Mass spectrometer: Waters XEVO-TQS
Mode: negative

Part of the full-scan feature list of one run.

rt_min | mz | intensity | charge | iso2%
0.44 | 61.771 | 1.0e7 | - | -
0.48 | 61.835 | 1.1e7 | - | -
0.62 | 222.916 | 8.8e7 | - | -
0.62 | 473.026 | 8.0e7 | - | -
0.62 | 222.724 | 6.8e7 | - | -
0.62 | 298.970 | 2.7e7 | - | -
0.62 | 298.842 | 2.3e7 | - | -
0.62 | 298.586 | 2.3e7 | - | -
0.66 | 472.962 | 8.4e7 | - | -
0.66 | 479.363 | 2.5e7 | - | -
0.66 | 165.810 | 2.0e7 | - | -
0.66 | 451.326 | 1.5e7 | - | -
0.70 | 283.030 | 1.3e8 | - | -
0.70 | 283.158 | 1.3e8 | - | -
0.70 | 283.222 | 1.3e8 | - | -
0.70 | 283.286 | 1.3e8 | - | -
0.70 | 451.646 | 1.3e8 | - | -
0.70 | 282.902 | 1.3e8 | - | -
0.70 | 283.350 | 1.3e8 | - | -
0.70 | 282.966 | 1.3e8 | - | -
0.70 | 283.094 | 1.3e8 | - | -
0.70 | 717.030 | 1.3e8 | - | -
0.70 | 282.838 | 1.3e8 | - | -
0.70 | 282.774 | 1.3e8 | - | -
0.70 | 716.966 | 1.2e8 | - | -
0.70 | 450.045 | 1.2e8 | - | -
0.70 | 449.917 | 1.2e8 | - | -
0.70 | 450.109 | 1.2e8 | - | -
0.70 | 283.414 | 1.2e8 | - | -
0.70 | 450.173 | 1.2e8 | - | -
0.70 | 484.612 | 1.2e8 | - | -
0.70 | 450.237 | 1.2e8 | - | -
0.70 | 449.853 | 1.2e8 | - | -
0.70 | 283.478 | 1.2e8 | - | -
0.70 | 716.838 | 1.1e8 | - | -
0.70 | 282.710 | 1.1e8 | - | -
0.70 | 450.302 | 1.1e8 | - | -
0.70 | 449.789 | 1.1e8 | - | -
0.70 | 478.019 | 1.0e8 | - | -
0.70 | 478.339 | 9.9e7 | - | -
0.70 | 478.275 | 9.8e7 | - | -
0.70 | 478.083 | 9.7e7 | - | -
0.70 | 283.542 | 9.5e7 | - | -
0.70 | 477.955 | 9.0e7 | - | -
0.70 | 451.518 | 8.7e7 | - | -
0.70 | 241.162 | 8.7e7 | - | -
0.70 | 241.034 | 8.4e7 | - | -
0.70 | 478.467 | 8.2e7 | - | -
0.70 | 241.226 | 8.1e7 | - | -
0.70 | 478.403 | 8.0e7 | - | -
0.70 | 240.906 | 7.3e7 | - | -
0.70 | 240.970 | 7.3e7 | - | -
0.70 | 282.646 | 7.1e7 | - | -
0.70 | 240.842 | 6.7e7 | - | -
0.70 | 478.531 | 6.6e7 | - | -
0.70 | 450.558 | 6.4e7 | - | -
0.70 | 478.595 | 6.2e7 | - | -
0.70 | 240.778 | 6.1e7 | - | -
0.70 | 240.714 | 5.3e7 | - | -
0.70 | 451.454 | 3.7e7 | - | -
0.70 | 478.659 | 3.6e7 | - | -
0.70 | 240.650 | 3.6e7 | - | -
0.70 | 450.686 | 3.4e7 | - | -
0.70 | 479.107 | 3.1e7 | - | -
0.70 | 450.814 | 3.1e7 | - | -
0.70 | 451.006 | 3.0e7 | - | -
0.70 | 451.198 | 2.9e7 | - | -
0.70 | 478.723 | 2.9e7 | - | -
0.70 | 450.878 | 2.9e7 | - | -
0.70 | 450.750 | 2.8e7 | - | -
0.70 | 450.942 | 2.8e7 | - | -
0.70 | 451.262 | 2.6e7 | - | -
0.70 | 451.390 | 2.6e7 | - | -
0.70 | 451.070 | 2.5e7 | - | -
0.70 | 451.134 | 2.5e7 | - | -
0.75 | 254.670 | 1.3e8 | - | -
0.75 | 254.734 | 1.3e8 | - | -
0.75 | 254.862 | 1.3e8 | - | -
0.75 | 254.926 | 1.3e8 | - | -
0.75 | 254.990 | 1.3e8 | - | -
0.75 | 719.271 | 1.3e8 | - | -
0.75 | 255.374 | 1.3e8 | - | -
0.75 | 255.310 | 1.3e8 | - | -
0.75 | 255.182 | 1.3e8 | - | -
0.75 | 254.798 | 1.3e8 | - | -
0.75 | 255.118 | 1.3e8 | - | -
0.75 | 255.054 | 1.3e8 | - | -
0.75 | 255.246 | 1.3e8 | - | -
0.88 | 335.268 | 3.0e7 | - | -
0.88 | 335.012 | 2.9e7 | - | -
0.88 | 335.204 | 2.9e7 | - | -
0.88 | 335.140 | 2.7e7 | - | -
0.88 | 334.884 | 2.7e7 | - | -
0.88 | 335.332 | 2.5e7 | - | -
0.88 | 334.820 | 2.5e7 | - | -
0.88 | 335.396 | 2.5e7 | - | -
0.88 | 334.756 | 2.4e7 | - | -
0.88 | 335.076 | 2.3e7 | - | -
0.88 | 334.692 | 2.2e7 | - | -
0.88 | 335.460 | 2.0e7 | - | -
0.88 | 334.628 | 1.6e7 | - | -
0.88 | 335.524 | 1.4e7 | - | -
0.92 | 719.079 | 1.3e8 | - | -
0.92 | 719.015 | 1.3e8 | - | -
0.92 | 718.951 | 1.3e8 | - | -
0.92 | 719.143 | 1.3e8 | - | -
0.92 | 719.271 | 1.3e8 | - | -
0.92 | 719.335 | 1.3e8 | - | -
0.92 | 719.399 | 1.3e8 | - | -
0.92 | 719.207 | 1.3e8 | - | -
0.92 | 62.091 | 4.9e7 | - | -
0.92 | 178.806 | 3.3e7 | - | -
0.92 | 178.998 | 3.0e7 | - | -
0.92 | 178.870 | 2.9e7 | - | -
0.92 | 178.934 | 2.9e7 | - | -
0.92 | 179.126 | 2.8e7 | - | -
0.92 | 178.742 | 2.7e7 | - | -
0.92 | 179.190 | 2.5e7 | - | -
0.92 | 179.254 | 2.5e7 | - | -
0.92 | 178.678 | 2.4e7 | - | -
0.92 | 178.614 | 2.0e7 | - | -
0.92 | 179.318 | 2.0e7 | - | -
0.92 | 178.550 | 1.4e7 | - | -
0.92 | 179.382 | 1.2e7 | - | -
0.92 | 151.149 | 1.2e7 | - | -
0.97 | 718.887 | 1.3e8 | - | -
0.97 | 718.823 | 1.3e8 | - | -
0.97 | 718.759 | 1.3e8 | - | -
0.97 | 719.591 | 1.3e8 | - | -
0.97 | 719.655 | 1.3e8 | - | -
0.97 | 719.527 | 1.3e8 | - | -
0.97 | 719.463 | 1.3e8 | - | -
0.97 | 61.899 | 6.1e7 | - | -
0.97 | 61.963 | 5.8e7 | - | -
0.97 | 62.027 | 5.8e7 | - | -
0.97 | 62.155 | 5.2e7 | - | -
0.97 | 61.771 | 5.2e7 | - | -
0.97 | 61.835 | 5.0e7 | - | -
0.97 | 61.707 | 4.6e7 | - | -
0.97 | 61.643 | 4.5e7 | - | -
0.97 | 62.219 | 4.3e7 | - | -
0.97 | 61.579 | 4.1e7 | - | -
0.97 | 61.515 | 3.1e7 | - | -
0.97 | 804.335 | 2.3e7 | - | -
0.97 | 804.079 | 2.3e7 | - | -
0.97 | 804.143 | 2.2e7 | - | -
0.97 | 804.271 | 2.2e7 | - | -
0.97 | 804.207 | 2.1e7 | - | -
0.97 | 62.283 | 2.1e7 | - | -
0.97 | 803.759 | 2.0e7 | - | -
0.97 | 803.823 | 1.9e7 | - | -
0.97 | 804.015 | 1.9e7 | - | -
0.97 | 61.451 | 1.8e7 | - | -
0.97 | 803.695 | 1.7e7 | - | -
0.97 | 804.463 | 1.6e7 | - | -
0.97 | 804.399 | 1.6e7 | - | -
0.97 | 804.591 | 1.3e7 | - | -
0.97 | 804.656 | 1.1e7 | - | -
0.97 | 150.957 | 1.0e7 | - | -
1.01 | 747.306 | 1.3e8 | - | -
1.01 | 747.114 | 1.3e8 | - | -
1.01 | 747.050 | 1.3e8 | - | -
1.01 | 746.986 | 1.3e8 | - | -
1.01 | 745.385 | 1.3e8 | - | -
1.01 | 747.498 | 1.3e8 | - | -
1.01 | 747.434 | 1.3e8 | - | -
1.01 | 747.370 | 1.3e8 | - | -
1.01 | 745.641 | 1.3e8 | - | -
1.01 | 745.577 | 1.3e8 | - | -
1.01 | 745.514 | 1.3e8 | - | -
1.01 | 745.449 | 1.3e8 | - | -
1.01 | 745.321 | 1.3e8 | - | -
1.01 | 745.770 | 1.3e8 | - | -
1.01 | 744.745 | 1.3e8 | - | -
1.01 | 745.706 | 1.3e8 | - | -
1.01 | 744.809 | 1.3e8 | - | -
1.01 | 744.873 | 1.3e8 | - | -
1.01 | 744.937 | 1.3e8 | - | -
1.01 | 745.001 | 1.3e8 | - | -
1.01 | 745.065 | 1.3e8 | - | -
1.01 | 745.129 | 1.3e8 | - | -
1.01 | 745.193 | 1.3e8 | - | -
1.01 | 745.257 | 1.3e8 | - | -
1.01 | 721.383 | 1.3e8 | - | -
1.01 | 721.447 | 1.3e8 | - | -
1.01 | 721.319 | 1.3e8 | - | -
1.01 | 721.767 | 1.3e8 | - | -
1.01 | 717.030 | 1.3e8 | - | -
1.01 | 721.703 | 1.3e8 | - | -
1.01 | 721.575 | 1.3e8 | - | -
1.01 | 717.222 | 1.3e8 | - | -
1.01 | 721.511 | 1.3e8 | - | -
1.01 | 717.158 | 1.3e8 | - | -
1.01 | 718.567 | 1.3e8 | - | -
1.01 | 745.962 | 1.3e8 | - | -
1.01 | 717.286 | 1.3e8 | - | -
1.01 | 717.350 | 1.3e8 | - | -
1.01 | 717.094 | 1.3e8 | - | -
1.01 | 716.902 | 1.3e8 | - | -
1.01 | 717.478 | 1.3e8 | - | -
1.01 | 746.025 | 1.3e8 | - | -
1.01 | 746.346 | 1.2e8 | - | -
1.01 | 746.218 | 1.2e8 | - | -
1.01 | 716.710 | 8.8e7 | - | -
1.01 | 718.375 | 5.5e7 | - | -
1.01 | 801.263 | 4.4e7 | - | -
1.01 | 800.943 | 4.3e7 | - | -
1.01 | 801.455 | 3.9e7 | - | -
1.01 | 801.135 | 3.8e7 | - | -
1.01 | 800.879 | 3.8e7 | - | -
1.01 | 801.519 | 3.7e7 | - | -
1.05 | 688.483 | 1.2e8 | - | -
1.41 | 483.268 | 1.3e8 | - | -
1.41 | 483.076 | 1.3e8 | - | -
1.41 | 483.140 | 1.3e8 | - | -
1.41 | 241.994 | 6.0e7 | - | -
1.41 | 242.122 | 5.9e7 | - | -
1.41 | 242.058 | 5.9e7 | - | -
1.41 | 241.866 | 5.6e7 | - | -
1.41 | 242.186 | 5.5e7 | - | -
1.41 | 241.930 | 5.4e7 | - | -
1.41 | 242.250 | 5.3e7 | - | -
1.41 | 242.314 | 5.1e7 | - | -
1.41 | 241.802 | 5.1e7 | - | -
1.41 | 242.378 | 4.7e7 | - | -
1.41 | 241.738 | 4.4e7 | - | -
1.41 | 509.129 | 4.3e7 | - | -
1.41 | 509.193 | 4.3e7 | - | -
1.41 | 241.674 | 4.1e7 | - | -
1.41 | 509.257 | 4.1e7 | - | -
1.41 | 509.321 | 4.1e7 | - | -
1.41 | 509.385 | 3.7e7 | - | -
1.41 | 508.937 | 3.7e7 | - | -
1.41 | 509.001 | 3.6e7 | - | -
1.41 | 508.873 | 3.4e7 | - | -
1.41 | 509.065 | 3.2e7 | - | -
1.41 | 508.744 | 3.0e7 | - | -
1.41 | 508.808 | 2.8e7 | - | -
1.41 | 508.680 | 2.8e7 | - | -
1.41 | 509.449 | 2.7e7 | - | -
1.41 | 241.610 | 2.5e7 | - | -
1.41 | 509.513 | 2.5e7 | - | -
1.41 | 510.921 | 2.3e7 | - | -
1.41 | 508.616 | 2.2e7 | - | -
1.41 | 511.305 | 2.1e7 | - | -
1.41 | 511.113 | 2.1e7 | - | -
1.41 | 510.857 | 2.0e7 | - | -
1.41 | 511.049 | 2.0e7 | - | -
1.41 | 509.577 | 1.9e7 | - | -
1.41 | 510.729 | 1.6e7 | - | -
1.41 | 510.665 | 1.5e7 | - | -
1.41 | 510.601 | 1.5e7 | - | -
1.41 | 509.641 | 1.4e7 | - | -
1.41 | 510.025 | 1.3e7 | - | -
1.41 | 508.552 | 1.3e7 | - | -
1.41 | 509.705 | 1.3e7 | - | -
1.41 | 509.961 | 1.2e7 | - | -
1.41 | 510.153 | 1.2e7 | - | -
1.41 | 509.833 | 1.2e7 | - | -
1.41 | 510.281 | 1.2e7 | - | -
1.41 | 510.537 | 1.1e7 | - | -
1.41 | 509.897 | 1.1e7 | - | -
1.45 | 482.884 | 1.3e8 | - | -
1.45 | 483.332 | 1.3e8 | - | -
1.45 | 483.396 | 1.3e8 | - | -
1.45 | 483.012 | 1.3e8 | - | -
1.45 | 482.948 | 1.3e8 | - | -
1.45 | 483.204 | 1.3e8 | - | -
1.45 | 483.460 | 1.3e8 | - | -
1.45 | 482.628 | 1.3e8 | - | -
1.45 | 482.692 | 1.3e8 | - | -
1.45 | 482.756 | 1.3e8 | - | -
1.45 | 482.820 | 1.3e8 | - | -
1.45 | 483.524 | 1.3e8 | - | -
1.45 | 483.588 | 1.2e8 | - | -
1.45 | 482.564 | 1.2e8 | - | -
1.45 | 483.652 | 9.2e7 | - | -
1.45 | 483.780 | 7.7e7 | - | -
1.45 | 483.716 | 7.3e7 | - | -
1.45 | 483.844 | 7.1e7 | - | -
1.45 | 483.908 | 7.1e7 | - | -
1.45 | 484.292 | 7.1e7 | - | -
1.45 | 484.100 | 7.1e7 | - | -
1.45 | 484.036 | 7.0e7 | - | -
1.45 | 483.972 | 6.8e7 | - | -
1.45 | 482.500 | 6.7e7 | - | -
1.45 | 484.356 | 6.4e7 | - | -
1.45 | 484.228 | 6.4e7 | - | -
1.45 | 484.164 | 6.3e7 | - | -
1.45 | 484.420 | 5.7e7 | - | -
1.45 | 484.484 | 4.4e7 | - | -
1.45 | 484.548 | 3.1e7 | - | -
1.45 | 484.612 | 2.3e7 | - | -
1.45 | 484.676 | 1.8e7 | - | -
1.45 | 484.996 | 1.8e7 | - | -
1.45 | 484.932 | 1.7e7 | - | -
1.45 | 485.252 | 1.6e7 | - | -
1.45 | 484.868 | 1.6e7 | - | -
1.45 | 485.060 | 1.6e7 | - | -
1.45 | 484.740 | 1.6e7 | - | -
1.45 | 485.124 | 1.6e7 | - | -
1.45 | 484.804 | 1.6e7 | - | -
1.45 | 564.946 | 1.5e7 | - | -
1.45 | 565.266 | 1.4e7 | - | -
1.45 | 565.138 | 1.4e7 | - | -
1.45 | 565.010 | 1.3e7 | - | -
1.45 | 565.202 | 1.3e7 | - | -
1.45 | 564.882 | 1.2e7 | - | -
1.45 | 485.188 | 1.2e7 | - | -
1.45 | 485.316 | 1.2e7 | - | -
1.45 | 564.754 | 1.2e7 | - | -
1.45 | 565.074 | 1.1e7 | - | -
1.45 | 242.826 | 1.1e7 | - | -
1.45 | 485.380 | 1.1e7 | - | -
1.45 | 565.330 | 1.1e7 | - | -
1.49 | 481.219 | 6.2e7 | - | -
1.49 | 481.091 | 5.8e7 | - | -
1.49 | 480.899 | 5.6e7 | - | -
1.49 | 480.963 | 5.5e7 | - | -
1.49 | 481.348 | 5.3e7 | - | -
1.49 | 481.027 | 5.2e7 | - | -
1.49 | 481.155 | 5.2e7 | - | -
1.49 | 481.283 | 5.2e7 | - | -
1.49 | 480.707 | 4.5e7 | - | -
1.49 | 480.835 | 4.5e7 | - | -
1.49 | 480.771 | 4.4e7 | - | -
1.49 | 481.412 | 4.3e7 | - | -
1.49 | 481.476 | 3.8e7 | - | -
1.49 | 480.643 | 3.8e7 | - | -
1.49 | 480.579 | 2.8e7 | - | -
1.49 | 481.604 | 2.5e7 | - | -
1.49 | 481.540 | 2.5e7 | - | -
1.49 | 480.515 | 2.5e7 | - | -
1.49 | 481.988 | 1.6e7 | - | -
1.49 | 482.052 | 1.4e7 | - | -
1.49 | 482.244 | 1.4e7 | - | -
1.80 | 534.221 | 1.2e7 | - | -
1.80 | 534.029 | 1.2e7 | - | -
1.80 | 534.093 | 1.2e7 | - | -
1.80 | 533.965 | 1.1e7 | - | -
1.80 | 534.349 | 1.0e7 | - | -
1.85 | 452.094 | 1.3e8 | - | -
1.85 | 452.030 | 1.3e8 | - | -
1.85 | 451.966 | 1.3e8 | - | -
1.85 | 451.902 | 1.3e8 | - | -
1.85 | 451.838 | 1.3e8 | - | -
1.85 | 451.774 | 1.3e8 | - | -
1.85 | 452.158 | 1.3e8 | - | -
1.85 | 452.350 | 1.3e8 | - | -
1.85 | 452.286 | 1.3e8 | - | -
1.85 | 452.222 | 1.3e8 | - | -
1.85 | 534.157 | 1.4e7 | - | -
1.85 | 533.837 | 1.1e7 | - | -
1.85 | 533.901 | 1.0e7 | - | -
1.89 | 480.195 | 3.6e7 | - | -
1.89 | 479.875 | 3.2e7 | - | -
1.89 | 480.131 | 3.1e7 | - | -
1.89 | 480.259 | 3.0e7 | - | -
1.89 | 480.067 | 2.9e7 | - | -
1.89 | 480.323 | 2.7e7 | - | -
1.89 | 479.811 | 2.5e7 | - | -
1.89 | 480.387 | 2.5e7 | - | -
1.89 | 480.515 | 2.4e7 | - | -
1.89 | 480.451 | 2.2e7 | - | -
1.89 | 479.683 | 2.1e7 | - | -
1.89 | 706.661 | 1.0e7 | - | -
1.93 | 478.211 | 1.3e8 | - | -
1.93 | 478.147 | 1.3e8 | - | -
1.93 | 478.019 | 1.3e8 | - | -
1.93 | 477.955 | 1.3e8 | - | -
1.93 | 478.083 | 1.3e8 | - | -
1.93 | 478.339 | 1.3e8 | - | -
1.93 | 477.891 | 1.3e8 | - | -
1.93 | 478.275 | 1.3e8 | - | -
1.93 | 477.763 | 1.3e8 | - | -
1.93 | 477.827 | 1.3e8 | - | -
1.93 | 478.403 | 1.3e8 | - | -
1.93 | 477.699 | 1.2e8 | - | -
1.93 | 478.467 | 1.1e8 | - | -
1.93 | 478.531 | 9.5e7 | - | -
1.93 | 477.635 | 9.1e7 | - | -
1.93 | 478.595 | 7.9e7 | - | -
1.93 | 478.659 | 6.2e7 | - | -
1.93 | 477.571 | 6.1e7 | - | -
1.93 | 479.107 | 4.6e7 | - | -
1.93 | 478.723 | 4.6e7 | - | -
1.93 | 479.171 | 4.5e7 | - | -
1.93 | 478.915 | 4.4e7 | - | -
1.93 | 478.787 | 4.3e7 | - | -
1.93 | 478.851 | 4.2e7 | - | -
1.93 | 479.235 | 4.2e7 | - | -
1.93 | 478.979 | 4.2e7 | - | -
1.93 | 479.363 | 4.2e7 | - | -
1.93 | 479.299 | 4.1e7 | - | -
1.93 | 479.043 | 3.9e7 | - | -
1.93 | 479.427 | 3.5e7 | - | -
1.93 | 479.491 | 2.9e7 | - | -
1.93 | 479.619 | 2.5e7 | - | -
1.93 | 479.555 | 2.3e7 | - | -
1.93 | 742.313 | 2.0e7 | - | -
